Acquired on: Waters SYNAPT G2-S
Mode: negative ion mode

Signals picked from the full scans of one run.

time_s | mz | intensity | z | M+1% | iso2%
506 | 330.893 | 3.2e2 | - | - | -
506 | 146.922 | 3.2e2 | - | - | -
506 | 231.930 | 2.8e2 | - | - | -
511 | 396.885 | 5.1e2 | - | - | -
511 | 323.217 | 2.8e2 | - | - | -
511 | 398.863 | 2.3e2 | - | - | -
514 | 192.927 | 5.8e2 | - | - | -
514 | 251.128 | 5.0e2 | - | - | -
514 | 349.197 | 2.7e2 | - | - | -
522 | 265.156 | 6.0e2 | - | - | -
522 | 309.170 | 5.3e2 | - | - | -
522 | 328.900 | 4.9e2 | - | - | -
522 | 266.148 | 4.2e2 | - | - | -
522 | 473.275 | 4.0e2 | 1 | 49 | -
522 | 260.913 | 3.6e2 | - | - | -
522 | 614.820 | 9.5e1 | - | - | -
526 | 313.234 | 4.5e2 | - | - | -
526 | 312.166 | 2.0e2 | - | - | -
526 | 112.051 | 1.4e2 | - | - | -
530 | 371.238 | 8.2e2 | - | - | -
530 | 343.243 | 6.0e2 | - | - | -
534 | 146.938 | 7.2e2 | - | - | -
539 | 330.895 | 2.6e2 | - | - | -
539 | 267.140 | 1.5e2 | - | - | -
542 | 295.225 | 9.3e2 | - | - | -
542 | 279.160 | 4.0e2 | - | - | -
542 | 416.313 | 1.8e2 | - | - | -
545 | 264.157 | 7.5e2 | - | - | -
545 | 269.209 | 6.3e2 | - | - | -
545 | 367.241 | 5.4e2 | - | - | -
545 | 150.915 | 5.3e2 | - | - | -
545 | 464.871 | 2.3e2 | - | - | -
550 | 408.183 | 3.7e2 | - | - | -
550 | 212.000 | 2.8e2 | - | - | -
554 | 309.143 | 8.3e2 | - | - | -
554 | 479.109 | 2.8e2 | - | - | -
554 | 342.194 | 2.7e2 | - | - | -
554 | 818.752 | 1.9e2 | - | - | -
558 | 353.194 | 5.0e2 | - | - | -
558 | 477.190 | 4.7e2 | - | - | -
558 | 187.940 | 3.0e2 | - | - | -
558 | 411.236 | 2.7e2 | - | - | -
558 | 250.838 | 2.5e2 | - | - | -
562 | 421.220 | 2.7e2 | - | - | -
562 | 181.071 | 2.5e2 | - | - | -
562 | 543.149 | 1.6e2 | - | - | -
567 | 341.193 | 1.1e3 | - | - | -
567 | 326.898 | 9.1e2 | - | - | -
567 | 272.881 | 5.2e2 | - | - | -
567 | 294.826 | 4.7e2 | - | - | -
567 | 396.882 | 4.5e2 | - | - | -
567 | 378.269 | 3.5e2 | - | - | -
567 | 397.155 | 2.5e2 | - | - | -
567 | 191.055 | 2.0e2 | - | - | -
567 | 233.970 | 2.0e2 | - | - | -
567 | 825.717 | 1.7e2 | - | - | -
570 | 216.852 | 1.3e3 | - | - | -
570 | 256.844 | 7.5e2 | - | - | -
570 | 199.850 | 5.7e2 | - | - | -
570 | 195.904 | 5.0e2 | - | - | -
570 | 177.902 | 4.4e2 | - | - | -
570 | 230.010 | 3.8e2 | - | - | -
570 | 179.054 | 3.8e2 | - | - | -
570 | 546.823 | 3.8e2 | - | - | -
570 | 217.852 | 3.6e2 | - | - | -
570 | 594.744 | 2.8e2 | - | - | -
574 | 206.896 | 1.1e3 | - | - | -
574 | 410.854 | 8.4e2 | - | - | -
574 | 258.913 | 5.8e2 | - | - | -
574 | 614.811 | 4.8e2 | - | - | -
574 | 664.811 | 2.9e2 | - | - | -
574 | 682.793 | 2.6e2 | - | - | -
574 | 750.777 | 2.6e2 | - | - | -
574 | 453.919 | 2.4e2 | - | - | -
574 | 780.723 | 2.2e2 | - | - | -
578 | 114.934 | 9.1e2 | - | - | -
578 | 190.927 | 8.7e2 | - | - | -
578 | 377.267 | 8.2e2 | - | - | -
578 | 494.811 | 7.3e2 | - | - | -
578 | 698.768 | 5.4e2 | - | - | -
578 | 798.696 | 5.3e2 | - | - | -
578 | 478.840 | 5.0e2 | - | - | -
578 | 730.711 | 4.0e2 | - | - | -
578 | 176.894 | 3.8e2 | - | - | -
578 | 646.754 | 3.7e2 | - | - | -
578 | 646.838 | 3.5e2 | - | - | -
578 | 332.841 | 3.2e2 | - | - | -
578 | 121.029 | 3.1e2 | - | - | -
578 | 184.915 | 2.9e2 | - | - | -
578 | 842.686 | 2.7e2 | - | - | -
578 | 416.797 | 2.6e2 | - | - | -
582 | 394.884 | 8.4e2 | - | - | -
582 | 433.182 | 6.2e2 | - | - | -
582 | 458.858 | 5.6e2 | - | - | -
582 | 510.870 | 4.1e2 | - | - | -
582 | 606.861 | 3.5e2 | - | - | -
582 | 840.682 | 3.3e2 | - | - | -
582 | 207.896 | 2.7e2 | - | - | -
582 | 284.838 | 2.4e2 | - | - | -
582 | 585.354 | 2.1e2 | - | - | -
582 | 778.718 | 2.1e2 | - | - | -
582 | 254.807 | 2.0e2 | - | - | -
582 | 746.690 | 1.9e2 | - | - | -
587 | 118.927 | 8.1e2 | - | - | -
587 | 145.923 | 7.9e2 | - | - | -
587 | 426.826 | 7.2e2 | - | - | -
587 | 220.953 | 5.4e2 | - | - | -
587 | 808.810 | 4.4e2 | - | - | -
587 | 766.752 | 4.2e2 | - | - | -
587 | 201.857 | 4.2e2 | - | - | -
587 | 638.808 | 2.7e2 | - | - | -
587 | 400.826 | 2.6e2 | - | - | -
587 | 636.727 | 2.3e2 | - | - | -
587 | 429.190 | 2.0e2 | - | - | -
590 | 222.839 | 1.2e3 | - | - | -
590 | 306.819 | 8.4e2 | 3 | 65 | -
590 | 562.797 | 6.8e2 | - | - | -
590 | 568.815 | 6.3e2 | - | - | -
590 | 578.772 | 6.1e2 | - | - | -
590 | 290.855 | 5.9e2 | - | - | -
590 | 374.805 | 4.9e2 | - | - | -
590 | 510.784 | 4.9e2 | - | - | -
590 | 264.853 | 3.7e2 | - | - | -
590 | 764.744 | 3.6e2 | - | - | -
590 | 832.727 | 3.0e2 | - | - | -
590 | 846.700 | 2.8e2 | - | - | -
590 | 202.856 | 2.6e2 | - | - | -
590 | 748.773 | 2.6e2 | - | - | -
590 | 820.685 | 2.4e2 | - | - | -
590 | 138.909 | 2.2e2 | - | - | -
590 | 198.863 | 2.1e2 | - | - | -
590 | 390.777 | 2.0e2 | - | - | -
595 | 630.782 | 5.8e2 | - | - | -
595 | 239.833 | 4.1e2 | - | - | -
595 | 680.791 | 3.9e2 | - | - | -
595 | 134.061 | 3.3e2 | - | - | -
595 | 460.859 | 3.1e2 | - | - | -
595 | 469.892 | 2.7e2 | - | - | -
595 | 784.731 | 2.6e2 | - | - | -
599 | 358.841 | 7.9e2 | - | - | -
599 | 740.830 | 6.4e2 | - | - | -
599 | 442.800 | 5.1e2 | - | - | -
599 | 782.726 | 4.7e2 | - | - | -
599 | 275.883 | 4.4e2 | - | - | -
599 | 100.925 | 4.3e2 | - | - | -
599 | 307.820 | 4.1e2 | - | - | -
599 | 830.650 | 2.9e2 | - | - | -
599 | 196.904 | 2.7e2 | - | - | -
602 | 656.869 | 5.1e2 | - | - | -
602 | 714.741 | 4.3e2 | - | - | -
602 | 516.797 | 3.8e2 | - | - | -
602 | 328.806 | 3.4e2 | - | - | -
602 | 798.699 | 3.3e2 | - | - | -
602 | 402.905 | 2.8e2 | - | - | -
602 | 142.925 | 2.5e2 | - | - | -
602 | 752.706 | 2.5e2 | - | - | -
602 | 826.786 | 2.4e2 | - | - | -
602 | 746.670 | 2.3e2 | - | - | -
602 | 848.709 | 2.2e2 | - | - | -
607 | 244.973 | 3.9e2 | - | - | -
607 | 309.149 | 2.8e2 | - | - | -
607 | 225.954 | 2.7e2 | - | - | -
610 | 201.858 | 5.3e2 | - | - | -
610 | 236.959 | 4.3e2 | - | - | -
610 | 662.729 | 3.2e2 | - | - | -
615 | 128.928 | 8.4e2 | - | - | -
615 | 788.754 | 6.3e2 | - | - | -
615 | 794.697 | 3.5e2 | - | - | -
615 | 296.886 | 2.7e2 | - | - | -
615 | 612.800 | 2.7e2 | - | - | -
615 | 125.928 | 2.5e2 | - | - | -
615 | 485.861 | 1.9e2 | - | - | -
615 | 458.764 | 1.6e2 | - | - | -
618 | 154.947 | 5.8e2 | - | - | -
618 | 312.832 | 5.5e2 | - | - | -
618 | 183.012 | 3.8e2 | - | - | -
618 | 343.869 | 3.2e2 | - | - | -
618 | 746.694 | 2.8e2 | - | - | -
618 | 526.754 | 2.7e2 | - | - | -
623 | 348.880 | 6.7e2 | - | - | -
623 | 814.672 | 4.3e2 | - | - | -
623 | 142.928 | 4.0e2 | - | - | -
623 | 238.813 | 3.2e2 | - | - | -
623 | 806.727 | 3.0e2 | - | - | -
623 | 295.156 | 2.9e2 | - | - | -
623 | 616.748 | 2.7e2 | - | - | -
623 | 553.846 | 2.6e2 | - | - | -
623 | 732.799 | 2.5e2 | - | - | -
623 | 800.782 | 2.1e2 | - | - | -
623 | 134.865 | 1.9e2 | - | - | -
623 | 841.759 | 1.9e2 | - | - | -
627 | 672.843 | 1.0e3 | 1 | 20 | -
627 | 374.901 | 8.6e2 | - | - | -
627 | 365.136 | 6.6e2 | - | - | -
627 | 141.923 | 4.9e2 | - | - | -
627 | 690.816 | 3.7e2 | - | - | -
627 | 374.815 | 3.6e2 | - | - | -
627 | 433.054 | 3.5e2 | - | - | -
627 | 750.779 | 2.2e2 | - | - | -
630 | 101.934 | 9.9e2 | - | - | -
